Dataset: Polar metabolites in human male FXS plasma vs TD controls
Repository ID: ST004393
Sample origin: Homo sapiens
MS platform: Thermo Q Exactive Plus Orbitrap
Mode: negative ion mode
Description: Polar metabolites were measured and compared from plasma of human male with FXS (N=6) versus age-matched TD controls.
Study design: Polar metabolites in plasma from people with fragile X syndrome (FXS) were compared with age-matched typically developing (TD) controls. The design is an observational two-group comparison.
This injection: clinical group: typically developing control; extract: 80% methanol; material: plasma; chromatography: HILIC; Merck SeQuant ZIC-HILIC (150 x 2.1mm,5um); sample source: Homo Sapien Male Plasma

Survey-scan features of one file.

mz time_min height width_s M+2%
133.013 6.69 1.5e6 10 -
131.035 6.69 8.6e5 6 -
114.055 6.71 1.8e7 14 -
134.046 6.71 5.4e6 21 -
136.051 6.71 8.5e5 17 -
179.055 6.73 2.3e6 17 -
105.018 6.73 1.3e6 13 -
192.087 6.76 1.8e6 29 -
149.044 6.76 1.3e6 16 -
128.034 6.76 1.1e6 16 -
180.066 6.78 1.2e7 14 -
168.077 6.78 2.7e6 14 3
354.032 6.78 2.1e6 14 7
131.035 6.81 1.2e6 11 -
118.040 6.81 1.1e6 14 -
109.039 6.83 1.9e6 6 -
94.979 6.88 2.6e7 9 -
232.924 6.88 3.4e6 77 -
96.976 6.88 9.4e5 26 -
172.957 6.92 1.5e7 13 -
128.034 6.92 1.1e6 6 -
154.946 6.95 6.4e6 50 -
134.046 6.95 5.3e6 13 -
173.957 6.95 1.6e6 77 -
174.954 6.95 1.0e6 77 -
132.029 7.00 2.3e6 14 -
128.034 7.00 1.2e6 6 -
94.979 7.02 2.8e7 10 -
76.969 7.02 7.4e6 13 -
95.979 7.02 1.5e6 46 -
135.029 7.04 1.4e7 7 -
145.051 7.04 2.8e6 10 -
109.039 7.04 2.6e6 11 -
131.035 7.04 1.5e6 7 -
148.051 7.04 1.3e6 13 -
133.051 7.04 1.0e6 13 -
101.023 7.09 1.2e6 41 -
94.979 7.14 2.5e7 10 -
133.013 7.14 2.2e6 21 -
95.979 7.14 1.4e6 6 -
96.976 7.14 9.4e5 6 -
335.050 7.16 1.9e7 13 1
132.056 7.16 1.5e6 6 -
167.020 7.18 7.8e7 24 1
80.915 7.18 4.3e6 6 -
168.017 7.18 1.2e6 24 -
76.969 7.21 6.8e6 20 -
78.917 7.21 4.9e6 6 -
94.979 7.26 2.3e7 9 -
83.024 7.26 1.1e6 7 -
133.051 7.26 9.1e5 9 -
357.031 7.26 8.8e5 14 -
134.035 7.26 8.7e5 18 -
102.055 7.28 1.7e6 13 -
252.884 7.28 1.4e6 14 -
254.882 7.30 1.6e6 14 -
116.070 7.30 1.3e6 17 -
128.034 7.33 1.1e6 6 -
80.915 7.35 7.9e6 13 -
78.917 7.35 6.8e6 10 -
214.783 7.35 6.0e6 10 89
212.785 7.35 2.8e6 10 -
218.778 7.35 2.3e6 10 34
258.733 7.35 1.7e6 8 109
262.728 7.35 1.2e6 7 38
304.680 7.35 9.2e5 7 65
135.029 7.37 1.4e7 9 -
133.013 7.37 1.7e6 6 -
246.947 7.37 8.9e5 13 109
75.007 7.37 8.7e5 17 -
128.034 7.42 1.9e6 6 -
262.996 7.42 1.2e6 6 -
260.998 7.42 1.1e6 6 -
171.833 7.45 1.6e6 10 -
92.927 7.47 1.3e6 9 -
94.924 7.47 8.8e5 9 -
210.931 7.49 4.2e6 14 -
165.040 7.49 8.7e5 14 -
217.048 7.52 2.8e7 13 34
208.934 7.52 1.0e7 13 -
181.071 7.52 5.8e6 13 2
232.924 7.52 4.3e6 9 -
286.912 7.52 3.4e6 10 -
285.046 7.52 3.4e6 10 3
215.067 7.52 2.0e6 9 -
96.968 7.52 2.0e6 17 -
233.078 7.52 1.9e6 7 -
130.888 7.52 1.6e6 10 37
288.909 7.52 1.5e6 9 -
128.891 7.52 1.3e6 10 -
209.934 7.52 1.1e6 13 -
258.921 7.52 1.1e6 9 -
192.087 7.52 1.1e6 14 -
312.909 7.52 9.9e5 10 38
406.903 7.52 9.6e5 7 15
83.024 7.54 1.8e6 6 -
109.039 7.54 1.6e6 7 -
171.833 7.54 1.4e6 6 -
92.024 7.54 8.6e5 11 -
117.018 7.56 2.3e6 19 -
129.018 7.56 1.5e6 11 -
170.832 7.59 3.3e7 21 -
172.830 7.59 2.7e7 20 38
168.835 7.59 2.2e7 21 -
128.034 7.59 3.0e6 10 -
176.825 7.59 2.5e6 21 -
160.841 7.59 1.0e6 23 -
203.067 7.59 9.7e5 9 -
162.838 7.59 9.5e5 23 -
75.007 7.59 9.0e5 9 -
94.979 7.61 1.9e7 14 -
197.807 7.61 1.4e6 24 -
195.810 7.61 1.1e6 24 -
132.056 7.64 2.2e6 13 -
109.039 7.64 1.8e6 6 -
145.051 7.64 1.5e6 13 -
121.051 7.64 9.6e5 13 -
122.035 7.64 9.3e5 11 -
91.029 7.64 9.0e5 6 -
118.040 7.66 8.7e5 13 -
293.010 7.71 1.1e6 10 36
215.032 7.73 3.9e7 20 34
94.979 7.73 2.4e7 9 -
76.969 7.76 6.3e6 19 -
132.056 7.78 1.5e6 13 -
134.046 7.80 6.2e6 56 -
143.034 7.80 1.1e6 11 -
94.979 7.83 2.6e7 10 -
118.050 7.83 1.6e7 13 -
298.114 7.83 3.5e6 12 -
74.023 7.83 1.2e6 16 -
331.114 7.85 9.0e5 9 1
154.061 7.90 4.8e7 14 1
165.039 7.90 2.5e6 13 -
160.081 7.90 1.7e6 14 -
143.034 7.90 1.3e6 6 -
334.126 7.90 8.7e5 14 -
76.969 7.92 7.8e6 7 -
172.957 7.92 2.9e6 13 -
133.013 7.92 1.4e6 10 -
96.976 7.92 1.1e6 21 -
93.044 7.92 1.0e6 16 -
94.979 7.94 3.0e7 10 -
128.034 7.94 1.7e6 10 -
101.023 7.97 3.4e6 17 -
130.050 7.97 2.9e6 13 -
109.039 7.97 1.9e6 9 -
83.024 7.97 1.3e6 7 -
154.946 7.97 1.2e6 34 -
107.035 7.99 4.8e6 9 -
145.051 7.99 1.8e6 13 -
132.056 7.99 1.7e6 6 -
310.115 7.99 1.2e6 9 4
136.051 7.99 8.7e5 17 -
179.055 8.02 4.6e6 18 -
192.087 8.02 2.0e6 28 -
87.007 8.02 1.2e6 34 -
119.034 8.02 1.2e6 24 -
367.105 8.04 1.7e7 13 3
113.023 8.04 6.8e6 24 -
89.023 8.04 6.0e6 60 -
366.109 8.04 4.1e6 13 -
71.012 8.04 3.6e6 23 -
143.034 8.04 1.8e6 9 -
237.124 8.04 9.4e5 38 -
237.091 8.04 9.4e5 12 6
547.169 8.04 9.8e5 13 6
88.039 8.06 1.3e7 14 -
161.045 8.06 7.7e6 33 -
101.023 8.06 4.1e6 9 -
85.028 8.06 2.1e6 27 -
91.029 8.06 9.0e5 4 -
116.070 8.06 8.7e5 74 -
75.007 8.06 8.6e5 6 -
125.023 8.09 2.1e6 74 -
361.008 8.09 1.2e6 16 2
94.979 8.11 3.1e7 13 -
325.125 8.11 4.4e6 13 3
131.034 8.11 1.8e6 38 -
95.979 8.11 1.5e6 23 -
195.050 8.13 4.6e6 16 -
126.002 8.13 3.0e6 7 -
313.113 8.16 9.8e5 11 -
87.007 8.16 8.9e5 14 -
145.061 8.18 7.5e7 13 -
124.006 8.18 6.9e7 14 1
127.050 8.18 7.0e6 13 -
79.956 8.18 1.8e6 14 -
131.045 8.18 1.5e6 6 -
96.976 8.18 1.0e6 6 -
109.039 8.21 1.6e6 18 -
271.004 8.21 9.9e5 10 9
128.034 8.23 6.8e6 17 -
319.027 8.25 1.4e6 14 -
131.045 8.28 3.2e6 9 -
487.179 8.28 1.2e6 7 5
466.124 8.28 5.2e6 7 3
96.976 8.30 1.0e6 7 -
341.109 8.30 1.6e6 12 3
215.067 8.32 4.6e7 6 1
